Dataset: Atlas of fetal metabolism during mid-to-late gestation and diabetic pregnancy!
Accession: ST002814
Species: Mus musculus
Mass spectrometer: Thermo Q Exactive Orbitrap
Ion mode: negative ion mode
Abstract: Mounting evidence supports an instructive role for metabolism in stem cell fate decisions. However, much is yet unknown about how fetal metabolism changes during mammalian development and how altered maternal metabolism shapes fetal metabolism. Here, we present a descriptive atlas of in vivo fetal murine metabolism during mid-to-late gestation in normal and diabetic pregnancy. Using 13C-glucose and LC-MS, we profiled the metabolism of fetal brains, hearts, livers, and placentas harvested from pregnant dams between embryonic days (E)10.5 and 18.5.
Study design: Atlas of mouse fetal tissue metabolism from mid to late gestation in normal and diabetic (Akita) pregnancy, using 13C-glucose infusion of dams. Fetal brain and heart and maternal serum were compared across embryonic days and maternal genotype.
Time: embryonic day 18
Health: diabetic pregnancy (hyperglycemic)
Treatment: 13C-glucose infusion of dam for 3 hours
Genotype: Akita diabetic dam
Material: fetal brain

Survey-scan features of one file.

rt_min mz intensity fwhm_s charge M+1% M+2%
11.80 278.9200 1.4e4 103 - - -
11.85 94.9916 1.0e5 59 - - -
11.85 143.9142 6.1e4 52 - - -
11.85 116.8935 3.5e4 45 - - -
11.85 270.8879 2.2e4 38 - - -
11.85 264.9077 2.0e4 83 - - -
11.85 174.9167 1.8e4 117 - - -
11.85 272.0182 1.6e4 93 - - -
11.85 197.9020 1.5e4 41 - - -
11.85 275.9346 1.3e4 90 - - -
11.91 192.9103 1.5e5 45 - - -
11.91 273.8826 8.8e4 45 - - -
11.91 350.8597 5.9e4 41 - - -
11.91 274.8801 3.8e4 41 - - -
11.91 116.9315 2.0e4 31 - - -
11.91 291.8932 1.7e4 41 - - -
11.91 116.9111 1.7e4 28 - - -
11.91 216.8529 1.5e4 38 - - -
11.91 116.9307 1.5e4 35 - - -
11.91 312.9015 1.4e4 52 - - -
11.96 118.9255 6.9e4 45 - - -
11.96 228.9311 6.7e4 69 - - -
11.96 204.9121 5.5e4 90 - - -
11.96 116.9402 2.3e4 28 - - -
11.96 312.0105 2.1e4 79 - - -
11.96 345.1272 1.9e4 21 - - -
11.96 485.1973 1.8e4 21 - - -
11.96 156.9198 1.7e4 38 - - -
12.03 114.9327 1.3e5 45 - - -
12.03 323.1451 1.0e5 24 1 11 -
12.03 140.9642 8.6e4 86 1 12 13
12.03 206.0457 7.0e4 104 - - -
12.03 222.9142 5.4e4 83 - - -
12.03 180.9570 5.3e4 72 - - -
12.03 246.9291 3.7e4 66 - - -
12.03 134.9717 3.6e4 83 - - -
12.03 138.9401 3.5e4 104 - - -
12.03 176.9410 3.3e4 93 - - -
12.03 196.9277 3.2e4 104 - - -
12.03 194.9391 3.1e4 83 - - -
12.03 194.8324 2.9e4 41 - - -
12.03 290.0285 2.4e4 86 - - -
12.03 194.8956 2.2e4 38 - - -
12.03 294.9033 1.9e4 66 - - -
12.03 194.8973 1.8e4 34 - - -
12.03 206.9364 1.4e4 62 - - -
12.03 310.8771 1.4e4 45 - - -
12.03 134.8933 1.3e4 28 - - -
12.08 188.9382 1.2e5 86 - - -
12.08 182.8982 1.2e5 58 - - -
12.08 196.9023 1.2e5 45 - - -
12.08 156.9418 1.0e5 90 - - -
12.08 290.8932 7.3e4 41 - - -
12.08 140.9768 6.5e4 93 - - -
12.08 166.9561 6.2e4 100 - - -
12.08 250.9470 5.4e4 90 - - -
12.08 328.9242 5.1e4 76 - - -
12.08 258.9204 4.5e4 96 - - -
12.08 206.9488 4.2e4 86 - - -
12.08 220.9353 3.1e4 76 - - -
12.08 116.9608 3.1e4 44 - - -
12.08 314.8856 3.0e4 45 - - -
12.08 116.9135 2.8e4 31 - - -
12.08 194.9782 2.6e4 38 - - -
12.08 194.8756 2.4e4 24 - - -
12.08 244.9051 2.4e4 83 - - -
12.08 138.9091 2.3e4 38 - - -
12.08 118.9313 2.2e4 41 - - -
12.08 320.8949 2.2e4 38 - - -
12.08 99.9242 2.2e4 41 - - -
12.08 368.8700 2.1e4 38 - - -
12.08 176.8943 2.1e4 41 - - -
12.08 94.9686 2.0e4 64 - - -
12.08 258.8912 1.9e4 83 - - -
12.08 268.0705 1.8e4 69 - - -
12.08 351.8592 1.8e4 38 - - -
12.08 194.9511 1.6e4 45 - - -
12.08 332.8959 1.6e4 56 - - -
12.08 162.9593 1.4e4 56 - - -
12.08 392.8624 1.4e4 41 - - -
12.14 122.9662 1.7e5 100 - - -
12.14 232.9238 1.2e5 72 - - -
12.14 173.9563 1.0e5 76 1 14 -
12.14 184.9667 8.9e4 130 - - -
12.14 235.9528 7.0e4 76 - - -
12.14 250.0360 5.9e4 100 - - -
12.14 298.9128 4.7e4 83 - - -
12.14 254.9185 3.7e4 72 - - -
12.14 116.9617 1.9e4 24 - - -
12.14 194.9123 1.7e4 41 - - -
12.14 233.9235 1.6e4 69 - - -
12.14 292.8907 1.5e4 62 - - -
12.20 154.9460 1.2e5 79 - - -
12.20 183.0270 1.1e5 17 - - -
12.20 174.9535 6.2e4 79 - - -
12.20 276.9312 3.8e4 90 - - -
12.20 194.9750 2.3e4 31 - - -
12.26 313.1850 1.2e5 14 - - -
12.26 291.0546 4.4e4 17 - - -
12.26 285.0374 3.8e4 14 - - -
12.26 196.9090 3.3e4 45 - - -
12.26 233.1022 2.2e4 414 - - -
12.26 197.9566 1.5e4 120 - - -
12.26 94.9760 1.3e4 86 - - -
12.31 185.0895 1.8e5 20 - - -
12.31 265.0565 1.2e5 17 - - -
12.31 182.9912 9.1e4 17 - - -
12.31 203.0875 8.2e4 43 - - -
12.31 115.9193 7.9e4 14 - - -
12.31 229.0796 7.4e4 20 - - -
12.31 245.0228 6.4e4 13 - - -
12.31 219.0654 6.3e4 17 - - -
12.31 406.9013 5.7e4 66 - - -
12.31 251.0617 4.7e4 17 - - -
12.31 269.0726 4.1e4 20 - - -
12.31 304.0667 4.0e4 13 - - -
12.31 331.1830 3.8e4 26 - - -
12.31 223.0871 3.7e4 39 - - -
12.31 336.8975 3.7e4 93 - - -
12.31 532.1129 3.4e4 29 - - -
12.31 184.9885 3.2e4 14 - - -
12.31 238.1077 2.9e4 512 - - -
12.31 243.0805 2.9e4 14 - - -
12.31 156.0654 2.2e4 425 - - -
12.31 166.0214 2.1e4 487 - - -
12.31 269.0603 2.1e4 14 - - -
12.31 381.2022 2.0e4 59 - - -
12.31 209.0082 1.9e4 13 - - -
12.31 212.0878 1.8e4 36 - - -
12.31 137.0262 1.7e4 345 - - -
12.31 188.0919 1.5e4 261 - - -
12.37 320.0035 2.1e5 26 - - -
12.37 440.0200 1.4e5 33 - - -
12.37 462.0031 6.3e4 33 - - -
12.37 510.1312 5.9e4 26 - - -
12.37 504.1136 5.8e4 23 - - -
12.37 510.1156 4.1e4 33 - - -
12.37 526.0944 3.4e4 29 - - -
12.37 184.9357 2.8e4 60 - - -
12.37 441.0094 1.7e4 26 - - -
12.37 272.9919 1.6e4 13 - - -
12.37 127.0135 1.6e4 229 - - -
12.37 351.1823 1.5e4 23 - - -
12.42 194.0287 1.5e5 29 - - -
12.42 320.0216 1.1e5 23 - - -
12.42 358.0175 1.1e5 33 1 15 -
12.42 320.0921 1.1e5 16 - - -
12.42 531.1486 9.5e4 29 1 24 -
12.42 488.1358 8.3e4 29 1 28 -
12.42 195.0323 5.6e4 29 - - -
12.42 182.9466 3.2e4 94 - - -
12.42 172.0238 2.0e4 23 - - -
12.42 196.0354 1.6e4 13 - - -
12.42 127.0386 1.3e4 50 - - -
12.47 137.5312 2.0e5 20 - - -
12.47 172.0603 1.8e5 20 - - -
12.47 80.0155 1.6e5 23 - - -
12.47 984.1804 1.2e5 16 1 36 -
12.47 196.0603 1.2e5 20 - - -
12.47 284.0404 1.2e5 23 - - -
12.47 324.0749 1.1e5 23 1 34 25
12.47 679.0817 1.1e5 23 1 21 -
12.47 173.0079 8.7e4 20 - - -
12.47 150.5209 8.6e4 20 - - -
12.47 71.2378 8.5e4 13 - - -
12.47 342.0315 8.4e4 29 - - -
12.47 380.0280 8.2e4 23 - - -
12.47 490.1236 7.1e4 23 - - -
12.47 423.0383 6.9e4 26 - - -
12.47 665.0891 6.1e4 16 - - -
12.47 398.0380 5.5e4 20 - - -
12.47 129.0275 5.1e4 16 - - -
12.47 185.0270 4.4e4 23 - - -
12.47 213.0630 4.2e4 16 - - -
12.47 321.1239 4.1e4 16 - - -
12.47 86.0228 4.1e4 16 - - -
12.47 73.6803 4.0e4 16 - - -
12.47 362.0299 3.9e4 23 - - -
12.47 852.2172 3.9e4 16 - - -
12.47 145.0492 3.9e4 220 - - -
12.47 129.5155 3.9e4 13 - - -
12.47 761.0889 3.8e4 20 - - -
12.47 687.0717 2.7e4 23 - - -
12.47 75.5128 2.7e4 20 - - -
12.47 362.0174 2.6e4 20 - - -
12.47 73.6792 2.0e4 20 - - -
12.47 145.1437 2.0e4 29 - - -
12.47 100.0389 1.9e4 50 - - -
12.47 138.9861 1.8e4 301 - - -
12.47 122.0234 1.8e4 57 - - -
12.47 80.2664 1.6e4 13 - - -
12.47 245.0537 1.6e4 26 - - -
12.47 126.0546 1.6e4 53 - - -
12.47 122.0315 1.6e4 170 - - -
12.47 269.2116 1.5e4 53 - - -
12.47 167.0526 1.5e4 36 - - -
12.47 88.0026 1.5e4 501 - - -
12.47 104.9987 1.4e4 341 - - -
12.47 129.9989 1.3e4 492 - - -
12.52 320.0459 2.2e5 23 - - -
12.52 94.9916 1.5e5 37 - - -
12.52 502.0118 1.5e5 23 1 22 -
12.52 320.0304 7.7e4 20 - - -
12.52 701.0622 7.4e4 23 1 35 -
12.52 301.9106 5.2e4 26 - - -
12.52 320.1094 4.4e4 20 - - -
12.52 302.1139 3.4e4 16 - - -
12.52 417.9916 3.3e4 20 - - -
12.52 184.9515 2.9e4 50 - - -
12.52 107.5206 2.7e4 20 - - -
12.52 874.1977 2.6e4 20 - - -
12.52 159.4717 2.6e4 20 - - -
12.52 579.9888 2.3e4 20 - - -
12.52 478.0042 2.2e4 20 - - -
12.52 230.9853 1.8e4 104 - - -
12.52 441.0233 1.8e4 26 - - -
12.52 160.0239 1.8e4 266 - - -
12.52 441.9684 1.6e4 23 - - -
12.52 198.0397 1.6e4 13 - - -
12.52 152.0703 1.5e4 146 - - -
12.52 132.9657 1.5e4 80 - - -
12.58 685.0955 2.2e5 26 1 22 8
12.58 707.0768 6.2e4 26 - - -
12.58 358.0079 6.1e4 29 - - -
12.58 306.1660 5.4e4 26 - - -
12.58 553.1313 4.9e4 33 - - -
12.58 501.0158 4.2e4 26 - - -
12.58 346.0576 3.5e4 26 - - -
12.58 783.0692 2.3e4 20 - - -
12.58 729.0545 2.1e4 26 - - -
12.58 237.0908 1.9e4 213 - - -
12.58 360.0420 1.4e4 17 - - -
12.58 344.0280 1.4e4 23 - - -
12.58 512.1058 1.4e4 23 - - -
12.64 182.8955 9.0e4 71 - - -
12.64 182.9555 8.7e4 197 - - -
12.64 440.0069 5.9e4 29 - - -
12.64 379.9999 4.1e4 36 - - -
12.64 184.9318 4.1e4 29 - - -
12.64 244.1655 3.5e4 23 - - -
12.64 461.9875 3.0e4 33 - - -
12.64 723.0441 2.9e4 26 - - -
12.64 523.9934 2.7e4 29 - - -
12.64 446.0170 2.7e4 29 - - -
12.64 535.9944 2.4e4 26 - - -
12.64 343.0325 1.9e4 29 - - -
12.64 221.1813 1.8e4 46 - - -
12.64 294.9931 1.5e4 26 - - -
12.69 386.0073 5.6e4 23 - - -
12.69 364.0131 4.9e4 20 - - -
12.69 457.0191 2.3e4 13 - - -
12.69 575.1131 2.1e4 29 - - -
12.69 287.0380 2.0e4 20 - - -
12.69 483.9845 2.0e4 17 - - -
12.69 243.0807 1.8e4 16 - - -
12.69 291.0547 1.7e4 16 - - -
12.74 272.8826 2.4e5 26 - - -
12.74 183.0268 9.7e4 17 - - -
12.74 494.1728 3.9e4 13 - - -
12.74 350.8594 2.5e4 27 - - -
12.74 184.9521 2.4e4 84 - - -
12.74 254.9811 2.4e4 13 - - -
12.74 285.0374 2.1e4 16 - - -
12.74 274.8803 2.0e4 30 - - -
12.74 385.9947 2.0e4 17 - - -
12.74 379.9894 1.6e4 13 - - -
12.80 195.9047 2.5e5 53 1 8 -
12.80 192.9103 7.6e4 53 - - -
12.80 196.9022 5.7e4 27 - - -
12.80 273.8826 4.9e4 53 - - -
12.80 516.1554 4.0e4 13 - - -
12.80 290.8933 3.8e4 53 - - -
12.80 182.9793 3.6e4 70 - - -
12.80 336.8976 3.2e4 148 1 27 -
12.80 112.9360 2.7e4 23 - - -
12.80 538.1371 2.7e4 13 - - -
12.80 115.9193 2.0e4 20 - - -
12.80 170.0810 1.6e4 494 - - -
12.80 361.1497 1.5e4 170 - - -
12.80 194.8330 1.5e4 17 - - -
12.80 240.8700 1.4e4 43 - - -
12.86 319.0626 1.6e5 20 - - -
12.86 94.9916 1.6e5 20 - - -
12.86 175.0236 3.2e4 113 - - -
12.86 241.0855 1.6e4 17 - - -
12.91 341.1908 5.0e4 20 - - -
12.91 173.0442 4.3e4 30 - - -
12.91 182.9984 2.4e4 60 - - -
12.91 293.1753 1.9e4 459 - - -
12.91 170.1002 1.9e4 329 - - -
12.91 197.9568 1.6e4 239 - - -
12.91 172.8965 1.5e4 167 - - -
12.97 369.1969 1.7e5 20 1 14 -
12.97 347.2151 1.0e5 17 1 14 -
12.97 293.0626 7.2e4 27 - - -
12.97 271.0808 6.4e4 27 - - -
12.97 257.0861 5.9e4 30 - - -
12.97 229.0610 5.8e4 27 - - -
12.97 174.1007 5.4e4 27 - - -
12.97 391.1789 5.0e4 23 - - -
12.97 343.0625 3.5e4 50 - - -
12.97 211.0592 3.5e4 27 - - -
12.97 156.0765 2.8e4 27 - - -
12.97 521.3260 2.4e4 13 - - -
12.97 475.1615 2.2e4 17 - - -
12.97 445.1918 1.7e4 13 - - -
12.97 467.1739 1.6e4 17 - - -
13.02 154.9460 1.8e5 212 - - -
13.02 235.0780 1.3e5 30 1 8 -
13.02 279.0680 8.6e4 30 - - -
13.02 178.0586 6.4e4 27 - - -
13.02 384.1914 6.0e4 27 1 15 -
13.02 213.0833 5.5e4 30 - - -
13.02 253.0759 4.6e4 30 - - -
13.02 295.0328 3.8e4 27 - - -
13.02 185.0264 3.6e4 88 - - -
13.02 315.0442 3.3e4 30 - - -
13.02 173.0799 3.1e4 30 - - -
13.02 95.0036 2.9e4 85 - - -
13.02 173.1109 2.9e4 27 - - -
13.02 362.1469 2.8e4 30 - - -
13.02 335.0253 2.4e4 27 - - -
13.02 319.0481 2.4e4 27 - - -
13.02 173.1094 2.3e4 27 - - -
13.02 173.0410 2.0e4 17 - - -
13.02 485.0245 2.0e4 23 - - -
13.02 155.9456 1.9e4 124 - - -
13.02 295.0418 1.9e4 27 - - -
13.02 251.0935 1.8e4 23 - - -
13.02 407.0476 1.7e4 27 - - -
13.02 173.0169 1.6e4 82 - - -
13.02 369.1847 1.5e4 20 - - -
13.02 391.1662 1.4e4 14 - - -
13.08 301.0499 7.4e4 33 - - -
13.08 381.2022 2.0e4 270 - - -
13.08 317.0236 1.6e4 30 - - -
13.08 135.0285 1.5e4 67 - - -
13.08 251.0521 1.5e4 23 - - -
13.08 341.0423 1.4e4 27 - - -
13.14 232.9239 1.7e5 163 - - -
13.14 173.9563 1.4e5 205 1 13 -
13.14 174.9536 9.3e4 202 - - -
13.14 317.8732 1.9e4 23 - - -
13.14 94.9759 1.3e4 188 - - -
13.19 233.9234 3.0e4 78 - - -
13.19 234.9205 1.6e4 75 - - -
13.25 180.9511 1.4e4 159 - - -
13.30 182.9300 3.3e4 13 - - -
13.30 184.9514 2.3e4 171 - - -
13.30 94.9553 2.2e4 27 - - -
13.36 182.9561 7.5e4 57 - - -
13.36 292.8908 1.8e4 132 - - -
13.41 449.1038 1.5e5 20 1 25 17
13.41 224.0480 3.4e4 20 - - -
13.41 471.0858 2.9e4 20 - - -
13.41 184.9893 2.5e4 57 - - -
13.41 196.9276 1.9e4 188 - - -
13.47 182.9377 7.9e4 51 - - -
13.47 198.9532 5.9e4 263 - - -
13.47 158.9427 4.9e4 309 - - -
13.47 276.9316 4.0e4 148 - - -
13.47 220.9353 3.3e4 288 - - -
13.47 184.9345 1.9e4 61 - - -
13.47 286.0126 1.4e4 188 - - -
13.47 152.9699 1.4e4 261 - - -
13.53 187.1189 2.4e5 27 1 8 -
13.53 298.9128 4.6e4 254 - - -
13.53 118.9501 4.4e4 229 - - -
13.53 209.1008 3.4e4 27 - - -
13.53 94.9691 2.3e4 115 - - -
13.53 192.9184 1.9e4 250 - - -
13.53 184.9369 1.7e4 86 - - -
13.58 136.9608 2.5e4 205 - - -
13.58 136.9482 2.2e4 230 - - -
13.58 297.9165 1.5e4 100 - - -
13.64 310.9014 3.0e4 124 - - -
13.64 308.0569 2.4e4 190 - - -
13.64 320.8954 2.3e4 111 - - -
13.64 236.9207 1.3e4 125 - - -
13.70 182.9905 9.0e4 31 - - -
13.76 170.9957 1.3e5 301 - - -
13.76 184.8920 3.4e4 80 - - -
13.76 411.0888 3.0e4 173 - - -
13.82 208.9337 2.6e4 192 - - -
13.82 95.0044 2.5e4 10 - - -
13.82 378.8424 2.4e4 25 - - -
13.82 139.0056 2.3e4 270 - - -
13.82 358.8496 2.0e4 25 - - -
13.87 260.8731 1.8e5 25 - - -
13.87 118.9408 1.0e5 32 - - -
13.87 282.8550 5.5e4 25 - - -
13.87 300.8529 1.6e4 21 - - -
13.87 322.8474 1.6e4 25 - - -
13.87 280.8597 1.5e4 25 - - -
13.87 240.8953 1.5e4 25 - - -
13.87 138.9309 1.4e4 21 - - -
13.87 471.9606 1.4e4 21 - - -
13.93 182.9960 2.5e4 32 - - -
13.93 276.8468 1.6e4 25 - - -
14.05 152.9257 1.6e4 243 - - -
